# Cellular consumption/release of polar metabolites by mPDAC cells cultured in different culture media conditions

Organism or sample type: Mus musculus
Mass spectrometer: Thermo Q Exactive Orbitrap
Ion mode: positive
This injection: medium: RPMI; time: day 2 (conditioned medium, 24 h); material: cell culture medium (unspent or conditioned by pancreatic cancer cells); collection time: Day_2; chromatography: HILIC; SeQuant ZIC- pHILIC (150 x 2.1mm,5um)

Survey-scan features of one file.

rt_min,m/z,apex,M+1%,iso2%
9.52,132.076,4.7e6,-,-
9.52,265.134,2.9e6,-,-
9.52,132.052,1.1e6,-,-
9.52,246.170,9.0e5,-,-
9.52,370.111,8.6e5,-,-
9.52,268.142,8.4e5,-,-
9.56,132.066,4.5e8,5,1
9.56,291.119,2.3e6,21,-
9.56,86.060,2.3e6,-,-
9.56,88.076,1.5e6,-,-
9.56,343.154,9.8e5,-,-
9.56,134.092,8.6e5,-,-
9.56,173.092,6.8e5,-,-
9.56,114.055,6.6e5,-,-
9.58,309.130,5.3e7,11,2
9.58,194.085,1.7e6,12,-
9.60,93.065,2.5e7,-,-
9.60,90.055,1.1e7,3,-
9.60,132.071,2.9e6,-,-
9.60,132.061,2.8e6,-,-
9.60,273.109,1.3e6,13,-
9.60,133.063,1.2e6,-,-
9.60,132.059,1.0e6,-,-
9.64,129.066,2.4e7,5,-
9.64,134.083,4.8e6,-,-
9.64,234.078,1.9e6,-,-
9.64,83.061,1.5e6,-,-
9.64,244.080,1.5e6,-,-
9.64,390.106,9.9e5,-,-
9.66,104.071,1.2e7,5,-
9.66,105.043,1.1e6,-,-
9.66,225.157,6.7e5,-,-
9.68,217.130,8.5e6,10,-
9.68,203.053,3.5e6,-,-
9.68,391.102,3.0e6,-,-
9.68,180.087,2.2e6,-,-
9.68,307.027,2.1e6,-,-
9.68,284.080,1.2e6,-,-
9.68,148.043,7.0e5,-,-
9.70,198.098,3.8e6,-,-
9.70,386.147,1.7e6,15,-
9.70,302.071,1.6e6,-,-
9.74,84.045,4.8e6,-,-
9.74,358.104,1.6e6,-,-
9.78,169.059,1.5e7,6,-
9.78,147.093,1.2e6,-,-
9.80,130.055,3.3e6,-,-
9.80,174.076,3.0e6,-,-
9.80,147.058,1.7e6,-,-
9.80,147.090,1.7e6,-,-
9.80,124.079,1.5e6,-,-
9.80,185.033,8.1e5,-,-
9.80,130.061,7.2e5,-,-
9.82,130.064,6.8e5,-,-
9.84,84.045,1.1e7,4,-
9.84,159.553,1.0e6,-,-
9.84,151.110,7.7e5,-,-
9.84,553.889,6.7e5,-,-
9.85,147.077,1.2e9,6,1
9.85,130.050,4.5e8,5,1
9.85,135.067,6.5e7,-,-
9.85,146.093,5.1e6,-,-
9.85,101.071,3.8e6,-,-
9.85,134.064,2.3e6,-,-
9.85,685.187,1.5e6,-,-
9.85,159.551,1.1e6,-,-
9.85,105.085,7.7e5,-,-
9.87,152.094,3.0e8,-,-
9.87,171.077,2.2e7,8,-
9.87,151.090,8.9e6,-,-
9.87,148.074,8.2e6,6,-
9.87,293.146,3.5e6,-,-
9.87,88.058,1.5e6,-,-
9.87,102.055,8.1e5,-,-
9.87,343.098,7.1e5,-,-
9.89,147.082,8.4e6,-,-
9.89,130.053,6.6e6,-,-
9.89,147.061,2.3e6,-,-
9.89,147.086,2.1e6,-,-
9.89,153.090,2.0e6,-,-
9.89,130.057,1.6e6,-,-
9.89,147.102,1.3e6,-,-
9.89,358.165,1.1e6,-,-
9.89,129.076,9.5e5,-,-
9.89,130.058,9.3e5,-,-
9.89,74.097,8.9e5,-,-
9.89,315.199,8.6e5,-,-
9.91,176.094,4.6e6,-,-
9.91,130.055,4.1e6,-,-
9.91,147.069,3.2e6,-,-
9.91,152.100,2.2e6,-,-
9.91,147.065,1.7e6,-,-
9.91,298.163,1.6e6,-,-
9.91,154.098,1.6e6,-,-
9.91,152.088,1.5e6,-,-
9.91,131.047,1.3e6,-,-
9.91,130.037,8.5e5,-,-
9.93,638.205,7.9e5,-,-
9.95,130.045,2.3e6,-,-
9.95,146.053,1.6e6,-,-
9.95,147.125,6.7e5,-,-
9.99,129.026,1.9e7,-,-
9.99,170.053,1.2e6,-,-
9.99,295.114,1.1e6,-,-
10.01,133.061,4.0e7,-,-
10.01,131.022,8.2e5,-,-
10.03,182.132,4.2e6,-,-
10.03,137.075,2.6e6,-,-
10.03,268.103,2.4e6,12,-
10.03,250.093,6.7e5,-,-
10.05,151.008,7.7e5,-,-
10.09,197.095,5.3e6,-,-
10.09,155.043,3.6e6,-,-
10.11,93.065,2.4e6,-,-
10.17,162.077,1.1e6,-,-
10.19,104.071,1.0e7,4,-
10.19,108.084,9.4e6,-,-
10.19,109.060,3.3e6,-,-
10.23,78.046,8.0e6,-,-
10.25,203.114,1.0e7,6,1
10.31,109.060,1.8e7,-,-
10.31,106.050,1.0e7,3,4
10.33,119.073,2.1e6,-,-
10.33,76.040,1.3e6,-,-
10.33,88.058,7.0e5,-,-
10.37,78.046,2.7e7,-,-
10.39,212.096,3.9e7,7,1
10.41,184.074,1.2e7,4,-
10.41,189.091,1.4e6,-,-
10.41,153.086,7.8e5,-,-
10.43,135.067,2.8e7,-,-
10.43,176.094,4.3e6,-,-
10.43,291.119,1.7e6,-,-
10.43,88.058,1.5e6,-,-
10.43,106.069,1.2e6,-,-
10.43,134.064,1.1e6,-,-
10.45,153.078,2.8e8,0,1
10.45,148.061,8.3e7,5,1
10.45,152.074,8.4e6,-,-
10.45,146.082,1.5e6,-,-
10.45,364.166,7.9e5,-,-
10.47,181.120,2.3e6,-,-
10.47,197.041,8.3e5,-,-
10.49,182.124,6.2e7,0,1
10.49,165.097,1.8e7,-,-
10.49,271.142,5.5e6,-,-
10.49,204.106,2.0e6,-,-
10.49,206.124,1.3e6,-,-
10.49,153.072,1.3e6,-,-
10.49,176.103,8.9e5,-,-
10.49,154.075,7.8e5,-,-
10.57,104.107,1.7e6,-,-
10.57,319.162,7.6e5,15,-
10.59,238.093,1.0e6,10,-
10.61,168.097,5.5e6,-,-
10.61,220.082,9.5e5,-,-
10.63,138.059,4.3e7,-,-
10.63,134.045,1.3e7,4,-
10.63,137.055,9.7e5,-,-
10.63,150.086,8.2e5,-,-
10.66,182.022,1.1e6,-,-
10.68,281.138,1.4e6,-,-
10.74,104.107,3.9e7,-,-
10.74,300.188,7.3e5,-,-
10.76,192.033,6.7e5,-,-
10.78,310.114,5.6e6,11,2
10.78,292.103,1.1e6,-,-
10.80,255.147,1.0e6,-,-
10.80,276.120,8.5e5,13,-
10.82,113.164,4.0e7,4,-
10.84,105.111,2.5e6,2,-
10.84,212.106,7.5e5,-,-
10.90,105.043,1.1e6,-,-
11.02,100.112,7.5e5,-,-
11.04,144.048,8.1e5,-,-
11.06,263.014,4.7e6,6,10
11.06,122.071,6.9e5,6,-
11.08,241.032,1.4e7,6,8
11.08,265.113,1.2e7,12,4
11.08,249.046,1.3e6,6,9
11.10,104.071,8.4e6,-,-
11.10,337.172,1.4e6,14,-
11.17,296.098,2.0e6,11,-
11.17,278.088,8.7e5,16,-
11.37,230.099,9.8e5,-,-
11.39,104.071,2.8e6,-,-
11.67,319.162,1.9e6,14,-
11.69,337.172,1.1e8,13,2
11.69,441.146,1.1e6,-,-
11.87,233.125,1.0e6,11,-
11.93,104.071,6.0e6,-,-
11.97,104.071,6.5e6,-,-
11.97,203.151,1.6e6,9,-
12.09,105.043,7.5e5,-,-
12.13,162.097,9.0e5,-,-
12.13,130.050,8.0e5,-,-
12.23,104.071,7.4e6,-,-
12.25,156.077,2.9e6,-,-
12.35,309.166,4.0e6,12,2
12.40,157.170,1.6e6,-,-
12.42,104.071,7.8e6,-,-
12.42,105.043,8.4e5,-,-
12.44,633.227,7.8e5,5,10
12.56,104.071,7.4e6,4,-
12.78,138.114,1.3e6,-,-
12.82,104.071,6.2e6,-,-
12.82,116.071,2.9e6,-,-
12.84,121.088,8.6e5,-,-
12.88,138.114,1.7e7,-,-
12.92,70.065,7.8e5,-,-
12.94,115.087,4.1e6,-,-
12.94,83.061,9.3e5,-,-
12.96,121.088,2.0e6,-,-
13.00,133.098,1.1e8,0,-
13.00,138.114,2.2e7,-,-
13.00,116.071,1.1e7,5,-
13.00,177.062,7.7e5,-,-
13.00,265.188,7.3e5,11,-
13.00,137.111,7.1e5,-,-
13.02,134.101,6.2e6,7,1
13.02,115.087,4.7e6,6,-
13.02,70.065,9.3e5,7,-
13.04,120.104,6.9e5,-,-
13.06,134.095,6.6e5,6,-
13.08,133.093,7.8e5,-,-
13.16,133.093,7.2e5,-,-
13.34,104.071,5.6e6,-,-
13.58,104.071,6.6e6,-,-
13.75,104.071,6.7e6,-,-
13.75,88.076,1.3e6,-,-
13.77,105.043,8.2e5,-,-
13.99,130.087,1.5e7,-,-
14.03,88.076,1.3e6,-,-
14.05,147.113,4.2e7,6,-
14.05,130.087,1.8e7,5,-
14.05,129.103,8.7e5,-,-
14.07,153.133,8.2e6,-,-
14.07,136.107,1.7e6,-,-
14.47,70.065,9.2e5,-,-
14.49,175.111,2.6e6,-,-
14.49,175.108,9.9e5,-,-
14.53,175.098,1.1e6,-,-
14.57,175.142,1.2e6,-,-
14.59,83.061,9.8e5,-,-
14.61,175.100,7.7e5,-,-
14.63,181.139,1.4e8,-,-
14.63,180.136,5.9e6,-,-
14.63,130.098,2.2e6,-,-
14.63,349.231,1.4e6,16,-
14.65,175.119,5.2e8,6,-
14.65,158.093,2.6e6,11,-
14.65,70.065,1.2e6,-,-
14.65,386.207,9.6e5,22,-
14.67,176.117,6.7e6,6,-
14.67,182.137,2.0e6,-,-
14.67,197.101,1.4e6,-,-
14.69,175.127,3.9e6,-,-
14.69,181.133,1.1e6,-,-
14.73,175.126,2.6e6,-,-
14.73,175.132,9.1e5,-,-
14.75,175.095,6.8e5,-,-
14.77,181.132,9.9e5,-,-
14.79,70.065,8.7e5,-,-
15.01,104.071,3.3e6,-,-
15.20,88.076,1.0e6,-,-
15.55,105.043,7.2e5,-,-
15.57,104.071,5.4e6,-,-
15.67,104.071,5.2e6,-,-
15.83,104.071,6.0e6,-,-
15.83,105.043,7.9e5,-,-
